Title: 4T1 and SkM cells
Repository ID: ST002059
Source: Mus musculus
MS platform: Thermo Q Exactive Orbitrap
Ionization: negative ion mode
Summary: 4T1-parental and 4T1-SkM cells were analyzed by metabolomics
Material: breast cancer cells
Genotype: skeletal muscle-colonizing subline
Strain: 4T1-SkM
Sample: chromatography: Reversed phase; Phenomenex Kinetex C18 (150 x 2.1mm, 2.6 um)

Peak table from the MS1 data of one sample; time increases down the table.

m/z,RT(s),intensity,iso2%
189.058,228,9.9e3,-
154.946,228,7.6e4,-
156.942,228,6.0e4,-
402.995,228,5.6e4,-
311.169,228,4.4e4,-
178.978,228,3.9e4,-
132.945,228,3.6e4,-
146.024,228,3.2e4,-
162.967,228,3.0e4,-
162.888,228,2.9e4,-
254.961,228,2.9e4,-
284.915,228,2.8e4,-
194.936,228,2.7e4,-
166.974,228,2.7e4,-
97.974,228,2.1e4,-
166.993,228,1.8e4,-
318.512,228,1.7e4,-
163.889,228,1.6e4,-
192.022,228,1.6e4,-
134.942,228,1.3e4,-
143.977,228,1.1e4,-
288.947,228,1.1e4,-
138.979,228,1.1e4,-
141.981,228,1.0e4,-
112.003,228,7.4e3,-
290.903,228,9.6e4,-
164.888,228,4.4e4,-
317.922,228,2.3e4,-
161.889,228,2.3e4,-
158.889,228,1.8e4,-
136.990,228,1.7e4,-
166.890,228,1.6e4,-
260.976,228,1.6e4,-
160.888,228,1.6e4,-
329.288,228,1.1e4,-
136.968,228,9.3e3,-
116.070,229,8.7e4,-
176.983,229,5.9e4,-
144.976,229,5.7e4,-
177.948,229,3.5e4,-
104.034,229,2.7e4,-
204.903,229,2.3e4,-
325.184,229,1.7e4,-
214.939,229,1.6e4,-
291.903,229,1.3e4,-
296.892,229,1.1e4,-
150.001,229,9.4e3,-
295.895,229,8.4e3,-
285.914,229,7.6e3,-
158.992,229,9.7e4,-
171.138,229,7.6e4,-
294.896,229,7.1e4,-
216.928,229,7.0e4,-
296.937,229,5.0e4,-
156.000,229,4.8e4,-
256.922,229,4.6e4,-
99.970,229,4.2e4,-
237.915,229,3.6e4,-
374.859,229,2.9e4,-
280.450,229,2.7e4,-
416.814,229,2.7e4,-
74.960,229,2.4e4,-
280.949,229,2.4e4,-
314.894,229,1.9e4,-
274.888,229,1.8e4,-
820.569,229,1.8e4,-
354.862,229,1.7e4,-
294.941,229,1.6e4,-
142.995,229,1.5e4,-
175.946,229,1.4e4,-
226.943,229,1.4e4,-
352.866,229,1.4e4,-
370.876,229,1.4e4,-
372.873,229,1.3e4,-
259.917,229,1.3e4,-
438.817,229,1.3e4,-
164.071,229,1.3e4,-
138.909,229,1.2e4,-
282.919,229,1.2e4,-
392.302,229,1.2e4,-
299.911,229,1.1e4,-
381.880,229,1.1e4,-
207.050,229,8.7e3,-
103.002,230,1.1e5,-
258.918,230,1.0e5,-
76.969,230,9.9e4,-
239.911,230,9.3e4,-
316.889,230,8.7e4,-
505.988,230,7.2e4,-
132.922,230,6.3e4,-
179.944,230,5.9e4,-
338.989,230,5.3e4,-
376.856,230,5.0e4,-
378.852,230,5.0e4,-
279.870,230,4.6e4,-
264.952,230,4.3e4,-
241.907,230,3.9e4,-
358.844,230,3.8e4,-
260.914,230,3.8e4,-
241.074,230,3.7e4,-
142.978,230,3.6e4,-
319.918,230,3.5e4,-
242.904,230,3.2e4,-
224.947,230,3.1e4,-
436.821,230,3.1e4,-
301.907,230,3.1e4,-
380.848,230,2.9e4,-
298.933,230,2.8e4,-
232.979,230,2.8e4,-
442.017,230,2.6e4,-
482.961,230,2.6e4,-
372.862,230,2.6e4,-
293.899,230,2.4e4,-
181.939,230,2.4e4,-
93.000,230,2.1e4,-
100.967,230,2.0e4,-
202.938,230,2.0e4,-
171.047,230,2.0e4,-
271.228,230,1.8e4,-
182.937,230,1.7e4,-
434.825,230,1.6e4,-
152.886,230,1.6e4,-
269.212,230,1.6e4,-
301.095,230,1.5e4,-
202.903,230,1.5e4,-
582.342,230,1.5e4,-
392.824,230,1.5e4,-
167.019,230,1.3e4,-
222.951,230,1.1e4,-
196.928,230,1.0e4,-
288.448,230,9.8e3,-
481.978,230,7.9e3,-
100.984,230,9.2e4,-
150.888,230,4.2e4,-
240.076,230,3.9e4,-
185.154,230,3.1e4,-
344.922,230,1.4e4,-
521.983,230,1.2e4,-
242.860,230,1.0e4,-
120.895,230,1.0e4,-
144.044,230,1.0e4,-
206.906,230,9.6e3,-
235.100,230,9.3e3,-
80.010,230,8.5e3,-
320.837,230,7.9e3,-
203.904,230,7.8e3,-
133.922,230,7.6e3,-
158.892,231,8.5e4,-
184.985,231,8.2e4,-
352.857,231,6.6e4,-
227.201,231,4.0e4,-
197.894,231,4.0e4,-
138.889,231,3.3e4,-
299.044,231,2.8e4,-
241.217,231,2.4e4,-
202.945,231,2.3e4,-
253.217,231,2.1e4,-
111.007,231,2.0e4,-
227.041,231,1.5e4,-
297.243,231,1.3e4,-
278.921,231,1.1e4,-
292.923,231,1.0e4,-
432.829,231,9.9e3,-
288.908,231,9.7e3,-
286.083,231,8.8e3,-
166.983,231,8.2e3,-
236.861,231,6.1e3,-
274.879,231,9.9e4,-
199.170,231,7.9e4,-
274.872,231,5.5e4,-
254.913,231,3.3e4,-
222.120,231,2.4e4,-
219.175,231,1.9e4,-
252.924,231,1.7e4,-
200.949,231,1.7e4,-
319.044,231,1.6e4,-
314.905,231,1.6e4,-
208.934,231,1.2e4,-
316.854,231,1.1e4,-
275.872,231,9.5e3,-
287.080,231,8.6e3,-
309.856,231,7.6e3,-
364.271,231,7.2e3,-
554.346,231,6.4e3,-
116.982,232,7.7e3,-
162.103,232,8.6e3,-
276.932,232,5.8e3,-
153.021,233,8.2e3,-
232.939,233,5.8e3,-
452.836,233,6.8e3,-
161.099,234,1.0e5,-
198.954,234,1.1e4,-
225.186,234,1.1e4,-
430.833,234,1.0e4,-
240.859,234,8.4e3,-
208.104,234,7.0e3,-
223.125,234,6.7e3,-
155.082,234,5.6e3,-
272.883,234,9.5e4,-
98.965,234,2.3e4,-
213.185,234,2.3e4,-
275.879,234,2.2e4,-
273.883,234,1.9e4,-
116.958,234,1.1e4,-
450.840,234,8.8e3,-
162.099,234,7.1e3,-
167.836,234,2.2e4,-
171.831,234,1.1e4,-
132.867,234,7.6e3,-
338.888,234,6.1e3,-
150.055,234,5.5e3,-
138.909,234,5.4e3,-
125.899,235,2.1e4,-
169.833,236,1.9e4,-
137.939,236,1.0e4,-
77.968,236,5.2e3,-
187.133,236,4.9e3,-
96.976,236,4.2e4,-
208.109,236,1.3e4,-
350.861,236,7.9e3,-
481.977,236,7.2e3,-
160.888,236,4.6e3,-
254.900,237,1.7e4,-
161.913,237,1.7e4,-
318.511,237,6.0e3,-
236.861,237,4.9e3,-
167.070,237,4.9e3,-
199.946,237,4.7e3,-
159.047,237,4.3e3,-
143.914,237,1.1e4,-
110.939,237,4.3e3,-
234.819,238,2.7e4,-
136.942,238,1.8e4,-
84.950,238,9.2e3,-
235.820,238,8.9e3,-
184.954,238,7.5e3,-
92.927,238,7.0e3,-
252.490,238,5.6e3,-
200.910,238,5.2e3,-
123.008,238,4.7e3,-
317.889,238,4.6e3,-
82.953,238,2.3e4,-
266.900,238,1.9e4,-
374.806,238,6.3e3,-
236.817,239,7.5e3,-
339.003,239,6.7e3,-
102.055,239,3.6e3,-
100.967,240,8.6e3,-
155.946,240,6.2e3,-
119.923,240,5.7e3,-
119.932,240,5.3e3,-
97.974,240,5.2e3,-
173.008,240,4.9e3,-
169.122,240,3.9e3,-
185.092,241,6.6e3,-
172.105,241,5.3e3,-
296.829,241,6.5e4,-
372.808,241,2.1e4,-
141.984,241,2.0e4,-
158.949,241,9.3e3,-
225.061,241,5.8e3,-
317.890,241,5.6e3,-
221.085,241,3.9e3,-
300.098,242,6.7e3,-
192.926,242,4.2e3,-
161.035,242,3.7e3,-
296.820,242,7.0e4,-
297.828,242,1.3e4,-
139.039,242,5.5e3,-
144.110,242,4.0e3,-
163.024,242,3.9e3,-
394.756,242,6.9e3,-
213.025,242,5.8e3,-
233.046,243,1.1e4,-
102.026,244,3.9e3,-
192.911,244,7.4e4,-
316.779,244,5.8e4,-
276.820,244,9.4e3,-
318.777,244,5.9e3,-
292.837,245,7.4e4,-
158.892,245,7.2e4,-
314.785,245,8.6e3,-
174.961,245,6.0e3,-
173.008,245,3.0e3,-
219.852,245,7.2e3,-
269.212,245,5.1e3,-
142.040,245,3.8e3,-
176.071,245,3.7e3,-
214.859,246,9.9e4,-
165.077,246,7.7e3,-
140.071,246,5.8e3,-
138.909,246,4.7e3,-
154.086,246,3.5e3,-
317.779,247,2.1e4,-
196.909,247,1.7e4,-
199.850,247,1.5e4,-
293.837,247,1.3e4,-
394.867,247,5.5e3,-
168.990,247,5.4e3,-
170.081,247,5.1e3,-
125.899,247,4.6e3,-
142.995,247,3.7e3,-
218.852,247,5.7e4,-
215.859,247,1.4e4,-
177.902,247,6.8e3,-
190.073,247,5.8e3,-
96.055,247,5.1e3,-
153.055,247,4.7e3,-
176.894,248,8.3e3,-
107.035,248,4.4e4,-
121.051,248,1.6e4,-
218.858,248,1.3e4,-
112.954,248,6.9e3,-
233.154,248,6.8e3,-
186.078,248,6.7e3,-
136.006,248,5.4e3,-
239.860,248,5.1e3,-
391.021,248,3.9e3,-
343.140,248,3.2e3,-
157.051,249,1.4e4,-
219.030,249,7.4e3,-
259.819,249,4.2e3,-
133.051,249,1.4e4,-
315.894,249,4.3e3,-
339.796,250,2.0e4,-
131.035,250,1.4e4,-
232.924,250,8.6e3,-
134.071,250,8.1e3,-
108.055,250,5.9e3,-
138.986,250,5.6e3,-
193.910,250,4.7e3,-
176.071,250,4.3e3,-
112.998,250,4.2e3,-
144.074,250,3.6e3,-
161.082,250,3.6e3,-
320.837,250,3.3e3,-
145.051,250,3.4e4,-
147.067,250,1.1e4,-
173.046,250,5.9e3,-
164.082,250,4.8e3,-
201.077,250,4.7e3,-
132.055,251,5.3e4,-
146.071,251,9.2e3,-
190.014,251,4.6e3,-
210.900,251,3.8e3,-
199.108,251,3.4e3,-
163.889,251,3.4e3,-
340.796,252,4.3e4,-
336.795,252,1.8e4,-
135.055,252,1.1e4,-
207.088,252,3.3e3,-
107.037,252,1.0e4,-
144.056,252,6.5e3,-
141.988,252,5.5e3,-
262.819,252,5.3e3,-
135.066,252,4.6e3,-
201.944,252,4.1e3,-
76.969,253,3.5e4,-
338.795,253,3.2e4,-
337.796,253,2.6e4,-
334.797,253,2.5e4,-
342.798,253,1.6e4,-
200.858,253,1.3e4,-
121.059,253,4.5e3,-
237.871,253,4.2e4,-
242.873,253,2.6e4,-
177.077,253,1.0e4,-
341.795,253,7.6e3,-
215.960,253,5.9e3,-
180.077,253,5.5e3,-
139.061,253,4.6e3,-
206.905,254,5.5e3,-
192.077,254,4.8e3,-
256.865,254,4.6e3,-
233.154,254,5.7e3,-
176.046,254,5.2e3,-
149.054,254,5.1e3,-
116.042,254,5.1e3,-
142.040,254,4.2e3,-
208.934,254,4.2e3,-
178.941,254,4.0e3,-
199.097,254,3.6e3,-
150.055,255,4.4e3,-
138.909,255,9.9e3,-
202.073,255,6.2e3,-
123.038,255,5.2e3,-
244.875,256,7.0e3,-
278.932,256,4.8e3,-
198.917,256,4.4e3,-
144.040,256,3.5e3,-
194.988,256,2.1e4,-
254.961,256,1.9e4,-
228.931,256,1.2e4,-
198.931,256,7.1e3,-
135.038,256,6.1e3,-
254.926,256,4.7e3,-
118.968,256,4.0e3,-
208.072,256,3.9e3,-
152.977,257,6.5e4,-
166.993,257,4.9e4,-
